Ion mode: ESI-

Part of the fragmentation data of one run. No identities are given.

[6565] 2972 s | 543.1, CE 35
271.0  100%

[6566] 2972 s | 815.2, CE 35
255.1  20%
264.3  19%
271.0  20%
326.1  44%
411.4  34%
417.6  13%
459.4  30%
465.3  24%
485.8  14%
529.0  49%
537.5  13%
542.3  20%
543.6  100%
592.2  18%
594.9  30%
595.7  21%
596.3  61%
613.2  15%
668.2  23%
685.1  44%
745.2  16%
752.4  10%
753.8  17%
761.7  39%
768.2  25%
770.2  16%
771.9  25%
782.3  20%

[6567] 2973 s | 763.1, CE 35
243.2  10%
271.1  63%
329.3  14%
368.8  7%
461.0  9%
489.2  32%
490.9  38%
506.7  11%
512.3  13%
516.7  8%
541.0  100%
542.0  45%
581.2  19%
587.0  7%
596.4  8%
598.7  6%
602.8  9%
604.9  6%
634.5  6%
641.4  11%
670.0  6%
671.0  7%
674.6  8%
701.4  8%
710.2  12%
715.5  15%
716.7  85%
743.4  6%

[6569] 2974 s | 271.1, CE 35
107.0  3%
119.0  3%
150.9  100%
151.9  7%
165.0  4%
177.0  15%
227.1  2%

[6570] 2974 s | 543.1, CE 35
271.0  100%

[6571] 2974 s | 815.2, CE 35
436.4  21%
441.9  16%
452.1  12%
530.4  14%
536.1  14%
541.1  100%
542.0  46%
542.8  77%
543.9  28%
581.0  19%
585.0  24%
592.8  21%
594.3  30%
595.0  59%
607.7  12%
650.9  34%
662.9  13%
667.3  18%
697.4  15%
756.3  28%
757.9  20%
764.2  24%
768.0  32%
768.9  16%
771.5  32%
774.5  18%
783.3  28%
797.2  12%

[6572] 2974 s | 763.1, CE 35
271.1  100%
272.0  7%
329.3  9%
484.0  9%
489.9  38%
490.8  20%
518.8  8%
541.1  88%
541.8  9%
542.5  61%
553.1  8%
582.9  10%
627.0  9%
630.1  8%
657.2  10%
670.8  28%
687.1  12%
692.6  6%
694.6  15%
695.3  6%
704.1  10%
705.5  16%
715.7  29%
717.0  9%
717.8  11%
718.7  9%
729.2  21%
762.8  11%

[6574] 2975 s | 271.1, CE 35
106.9  3%
118.9  2%
150.9  100%
152.0  6%
164.9  4%
177.0  17%

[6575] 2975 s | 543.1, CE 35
271.0  100%

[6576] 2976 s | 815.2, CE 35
271.0  22%
295.0  14%
506.9  17%
537.1  17%
541.2  100%
542.2  69%
543.2  48%
593.1  14%
595.1  33%
596.1  15%
608.1  16%
610.0  19%
658.9  14%
704.3  14%
723.5  27%
731.9  20%
736.4  13%
744.6  14%
748.9  61%
750.1  14%
764.6  22%
767.3  40%
768.1  46%
768.8  32%
770.2  25%
790.2  16%
791.9  16%
793.1  41%

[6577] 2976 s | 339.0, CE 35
271.0  100%
272.0  15%
293.1  3%

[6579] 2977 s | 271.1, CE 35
106.9  3%
118.9  3%
150.9  100%
152.0  7%
165.0  4%
177.0  14%

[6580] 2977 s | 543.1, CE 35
271.0  100%

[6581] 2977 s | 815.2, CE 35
263.0  9%
271.3  13%
327.8  9%
398.9  8%
407.1  17%
415.0  14%
487.3  9%
541.1  70%
542.1  100%
543.1  10%
550.1  15%
571.9  17%
581.3  9%
585.1  9%
591.0  16%
643.1  12%
678.3  61%
726.0  16%
747.1  9%
749.0  27%
764.0  28%
764.7  12%
765.9  9%
768.5  19%
769.3  53%
770.5  22%
771.3  16%
781.3  8%

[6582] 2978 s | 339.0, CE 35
271.0  100%
272.0  14%
292.9  3%

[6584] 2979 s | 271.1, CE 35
106.9  3%
119.0  2%
150.9  100%
151.9  9%
164.9  4%
177.0  14%

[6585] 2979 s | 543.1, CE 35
271.0  100%
415.0  2%

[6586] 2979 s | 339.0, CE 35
271.0  100%
272.0  11%
293.0  3%

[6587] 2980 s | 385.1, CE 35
271.0  100%
272.0  2%
338.8  73%
339.9  2%

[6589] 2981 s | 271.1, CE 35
107.0  3%
119.0  3%
150.9  100%
152.0  7%
165.1  4%
177.0  13%

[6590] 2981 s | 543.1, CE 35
271.0  100%
415.0  4%

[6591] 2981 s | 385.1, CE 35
271.0  100%
272.0  2%
338.2  5%
338.8  66%
347.8  3%

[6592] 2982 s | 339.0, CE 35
271.0  100%
272.0  13%
293.0  3%

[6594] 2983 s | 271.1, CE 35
106.9  3%
119.0  3%
125.0  2%
150.9  100%
151.9  6%
164.9  3%
176.9  17%

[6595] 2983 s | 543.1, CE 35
271.1  100%
415.1  6%
416.0  3%

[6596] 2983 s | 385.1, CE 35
271.0  100%
272.1  3%
338.8  81%
340.0  2%
347.9  5%

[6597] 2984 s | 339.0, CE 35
271.0  100%
272.0  12%
293.0  2%

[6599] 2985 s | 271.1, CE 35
107.0  4%
119.0  2%
150.9  100%
151.9  7%
165.0  3%
177.0  15%

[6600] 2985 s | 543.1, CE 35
271.0  100%
301.1  3%
414.9  8%
416.0  5%
496.7  3%
497.9  2%

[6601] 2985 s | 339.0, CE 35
271.0  100%
272.0  13%
292.9  3%

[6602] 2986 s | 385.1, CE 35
271.0  100%
272.0  7%
338.8  87%
340.1  2%
347.7  9%

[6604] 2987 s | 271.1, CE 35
107.0  3%
118.9  3%
125.0  2%
150.9  100%
151.9  6%
165.0  3%
176.9  15%

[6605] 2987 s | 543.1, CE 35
271.0  100%
301.0  7%
415.1  5%
416.1  4%
496.2  3%

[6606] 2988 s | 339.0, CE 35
271.0  100%
272.0  15%
292.9  3%

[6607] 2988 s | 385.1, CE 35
271.0  80%
272.0  5%
326.9  2%
338.8  100%
340.0  4%
347.9  10%
348.9  3%

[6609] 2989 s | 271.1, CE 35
106.9  3%
119.0  2%
150.9  100%
152.0  6%
165.1  4%
177.0  15%

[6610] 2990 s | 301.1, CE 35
107.0  5%
149.1  4%
150.9  100%
152.0  8%
165.0  7%
176.9  7%
257.0  4%
270.1  3%
283.0  2%
285.9  7%

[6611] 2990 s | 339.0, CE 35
270.9  100%
271.9  15%
280.9  2%
293.1  2%

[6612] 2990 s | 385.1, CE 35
271.0  84%
272.1  4%
316.7  3%
326.9  2%
338.9  100%
339.8  3%
347.9  14%

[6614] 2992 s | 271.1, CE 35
107.0  3%
119.0  2%
150.9  100%
152.0  6%
164.9  4%
176.9  15%

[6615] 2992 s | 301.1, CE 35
106.9  5%
149.0  4%
150.9  100%
152.0  7%
164.9  4%
176.9  9%
256.9  4%
283.1  2%
286.1  6%

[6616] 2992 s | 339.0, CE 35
271.0  100%
272.0  14%
280.9  2%
292.9  3%

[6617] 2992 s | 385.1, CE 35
271.0  90%
271.9  6%
301.1  6%
302.3  3%
317.0  3%
326.8  5%
338.8  100%
339.8  5%
347.7  20%
348.8  3%
370.1  3%

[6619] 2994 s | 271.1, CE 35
106.9  3%
119.0  2%
125.0  2%
150.9  100%
151.9  8%
165.0  5%
177.0  15%

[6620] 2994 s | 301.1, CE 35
106.9  5%
149.0  4%
151.0  100%
152.0  9%
165.0  6%
177.0  8%
257.1  5%
286.0  6%

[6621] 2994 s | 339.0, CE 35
271.0  100%
272.0  16%
280.9  3%
292.9  3%

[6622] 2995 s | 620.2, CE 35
221.0  4%
271.0  100%
304.1  9%
378.2  3%
433.2  3%
438.7  4%
439.4  8%
455.1  5%
457.7  4%
477.3  4%
483.8  15%
484.6  8%
515.7  5%
530.1  5%
536.2  3%
537.9  5%
550.9  10%
552.6  28%
559.9  4%
560.8  6%
572.6  21%
573.6  22%
574.6  12%
575.3  8%
576.3  8%
583.2  3%
588.6  7%
602.2  6%

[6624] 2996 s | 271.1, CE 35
106.9  3%
119.0  3%
151.0  100%
152.0  7%
165.1  4%
176.9  17%

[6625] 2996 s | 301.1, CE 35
106.9  5%
148.9  5%
150.9  100%
152.0  7%
165.0  7%
176.9  8%
257.0  4%
286.1  6%

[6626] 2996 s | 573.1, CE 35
177.1  2%
208.0  2%
218.7  3%
271.0  83%
272.2  3%
285.0  3%
301.1  100%
306.0  4%
309.1  2%
347.8  22%
348.8  8%
349.9  8%
354.2  2%
451.3  7%
461.3  4%
467.0  3%
485.8  4%
488.4  2%
513.6  4%
516.9  5%
526.9  12%
527.9  12%
529.0  4%
539.0  3%
545.2  3%
553.9  3%
555.0  10%

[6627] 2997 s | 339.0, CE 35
271.0  100%
272.1  14%
280.9  3%
293.0  3%
301.1  3%
